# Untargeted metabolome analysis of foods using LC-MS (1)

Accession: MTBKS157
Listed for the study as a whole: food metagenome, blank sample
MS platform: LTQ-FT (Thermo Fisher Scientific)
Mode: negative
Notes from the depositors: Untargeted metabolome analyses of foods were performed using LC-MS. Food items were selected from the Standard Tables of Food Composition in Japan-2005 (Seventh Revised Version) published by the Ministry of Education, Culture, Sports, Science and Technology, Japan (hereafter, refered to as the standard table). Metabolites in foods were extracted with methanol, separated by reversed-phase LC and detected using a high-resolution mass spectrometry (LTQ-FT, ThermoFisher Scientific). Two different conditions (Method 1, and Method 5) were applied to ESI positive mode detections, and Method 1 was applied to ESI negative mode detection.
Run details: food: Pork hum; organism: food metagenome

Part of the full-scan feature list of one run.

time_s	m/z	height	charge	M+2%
665	378.981	7.5e4	-	-
665	724.883	5.7e4	-	-
665	446.969	5.5e4	-	-
665	617.007	3.8e4	-	-
665	413.045	3.1e4	-	-
665	747.028	3.0e4	-	-
665	460.370	2.0e4	-	-
667	618.898	5.8e4	-	-
667	566.927	5.7e4	-	-
667	776.854	5.4e4	-	-
667	498.940	5.3e4	-	-
667	634.915	4.4e4	-	-
667	708.867	4.4e4	-	-
667	810.918	4.0e4	-	-
667	760.840	3.8e4	-	-
667	742.931	2.6e4	-	-
667	622.974	2.5e4	-	-
667	322.914	2.4e4	-	-
667	668.980	2.3e4	-	-
667	766.793	2.1e4	-	-
667	390.901	1.9e4	-	-
669	682.790	7.4e4	-	-
669	738.857	5.3e4	-	-
669	652.963	5.0e4	-	-
669	533.004	4.8e4	-	-
669	698.806	4.2e4	-	-
669	600.992	4.1e4	-	-
669	930.880	3.7e4	-	-
669	720.949	3.1e4	-	-
669	1110.295	2.5e4	-	-
669	840.910	2.5e4	-	-
669	225.097	1.7e4	-	-
669	516.731	1.7e4	-	-
670	630.818	7.5e4	-	-
670	524.834	7.3e4	-	-
670	284.916	7.2e4	-	-
670	644.792	7.1e4	-	-
670	682.952	6.9e4	-	-
670	478.828	6.3e4	-	-
670	434.864	6.3e4	-	-
670	704.934	5.8e4	-	-
670	816.721	5.4e4	-	-
670	592.820	5.4e4	-	-
670	420.891	5.3e4	-	-
670	734.760	5.3e4	-	-
670	824.893	4.7e4	-	-
670	660.970	4.6e4	-	-
670	216.928	4.3e4	-	-
670	426.857	3.8e4	-	-
670	488.878	3.6e4	-	-
670	359.738	2.2e4	-	-
670	638.988	2.1e4	-	-
670	614.762	1.9e4	-	-
672	336.887	7.1e4	-	-
672	494.844	6.6e4	-	-
672	652.800	5.9e4	-	-
672	620.768	5.8e4	-	-
672	772.920	4.1e4	-	-
672	1037.340	3.8e4	-	-
672	1089.312	3.6e4	-	-
672	314.905	3.6e4	-	-
672	510.860	3.5e4	-	-
672	541.012	3.4e4	-	-
672	636.785	3.2e4	-	-
672	740.728	2.9e4	-	-
672	606.958	2.9e4	-	-
672	802.748	2.7e4	-	-
672	758.948	2.6e4	-	-
672	474.191	2.5e4	-	-
672	726.916	2.5e4	-	-
672	254.926	2.0e4	-	-
672	750.733	1.8e4	-	-
674	345.058	4.0e4	-	-
674	443.035	4.0e4	-	-
674	442.873	3.8e4	-	-
674	927.259	3.5e4	-	-
674	920.706	2.5e4	-	-
674	556.865	1.9e4	-	-
676	293.087	6.4e4	-	-
678	875.287	7.4e4	-	-
678	713.235	6.7e4	-	-
678	701.190	4.2e4	-	-
680	613.822	5.0e4	-	-
680	667.229	4.4e4	-	-
680	394.606	2.3e4	-	-
680	752.564	2.0e4	-	-
681	283.058	6.1e4	-	-
681	613.812	5.3e4	-	-
681	690.545	5.1e4	-	-
681	789.189	3.7e4	-	-
681	394.601	3.7e4	-	-
681	424.955	3.7e4	-	-
681	552.439	3.6e4	-	-
681	1381.057	2.8e4	-	-
681	521.094	1.7e4	-	-
681	163.842	1.6e4	-	-
681	614.681	1.4e4	-	-
683	632.807	5.7e4	-	-
683	574.848	5.1e4	-	-
683	516.889	4.4e4	-	-
683	690.764	3.7e4	-	-
683	398.975	2.7e4	-	-
683	346.817	2.7e4	-	-
683	590.678	2.6e4	-	-
683	530.722	2.4e4	-	-
683	572.850	2.3e4	-	-
683	285.055	2.0e4	-	-
683	923.220	1.6e4	-	-
685	458.931	4.9e4	-	-
685	278.830	4.6e4	-	-
685	580.648	4.5e4	-	-
685	578.652	4.4e4	-	-
685	456.934	3.9e4	-	-
685	692.761	3.7e4	-	-
685	750.720	3.2e4	-	-
685	808.679	3.1e4	-	-
685	464.732	3.1e4	-	-
685	640.604	2.6e4	-	-
685	694.758	2.6e4	-	-
685	400.972	2.5e4	-	-
685	626.580	2.3e4	-	-
685	748.722	2.1e4	-	-
685	808.445	1.9e4	-	-
685	163.846	1.8e4	-	-
686	796.420	6.6e4	-	-
686	454.703	6.4e4	-	-
686	731.283	6.4e4	-	-
686	570.620	6.2e4	-	-
686	618.549	5.6e4	-	-
686	804.451	5.2e4	-	-
686	761.165	4.7e4	-	-
686	276.833	4.3e4	-	-
686	620.546	4.1e4	-	-
686	798.416	4.0e4	-	-
686	802.454	3.8e4	-	-
686	338.785	3.6e4	-	-
686	462.734	3.2e4	-	-
686	790.427	3.2e4	-	-
686	514.892	3.0e4	-	-
686	638.606	2.8e4	-	-
686	588.680	2.5e4	-	-
686	590.588	2.4e4	-	-
686	520.693	2.3e4	-	-
686	812.483	2.2e4	-	-
686	686.537	2.0e4	-	-
686	727.055	1.9e4	-	-
687	808.399	7.4e4	-	-
687	558.594	7.2e4	-	-
687	792.425	6.5e4	-	-
687	502.632	6.3e4	-	-
687	452.705	6.3e4	-	-
687	336.788	5.7e4	-	-
687	568.622	5.7e4	-	-
687	564.585	5.7e4	-	-
687	442.677	4.7e4	-	-
687	572.617	4.6e4	-	-
687	394.747	4.5e4	-	-
687	818.427	4.4e4	-	-
687	384.718	4.3e4	-	-
687	510.664	3.8e4	-	-
687	622.543	3.7e4	-	-
687	446.671	3.4e4	-	-
687	514.658	3.4e4	-	-
687	636.521	3.3e4	-	-
687	396.744	3.3e4	-	-
687	616.553	3.1e4	-	-
687	280.827	3.1e4	-	-
687	678.505	3.0e4	-	-
687	518.886	3.0e4	-	-
687	630.575	2.8e4	-	-
687	806.447	2.8e4	-	-
687	522.690	2.8e4	-	-
687	816.478	2.6e4	-	-
687	506.627	2.4e4	-	-
687	334.791	2.3e4	-	-
687	814.479	2.3e4	-	-
687	638.517	2.2e4	-	-
687	636.610	1.8e4	-	-
687	674.511	1.7e4	-	-
689	578.562	7.2e4	-	-
689	266.804	7.1e4	-	-
689	812.393	6.6e4	-	-
689	444.674	5.9e4	-	-
689	504.630	5.8e4	-	-
689	500.635	5.1e4	-	-
689	574.568	5.1e4	-	-
689	512.661	5.0e4	-	-
689	328.757	5.0e4	-	-
689	326.760	5.0e4	-	-
689	588.591	4.7e4	-	-
689	584.597	4.6e4	-	-
689	657.071	4.6e4	-	-
689	628.578	4.5e4	-	-
689	717.027	4.4e4	-	-
689	822.422	4.2e4	-	-
689	386.715	4.2e4	-	-
689	814.389	4.0e4	-	-
689	580.559	3.8e4	-	-
689	820.425	3.7e4	-	-
689	694.479	3.7e4	-	-
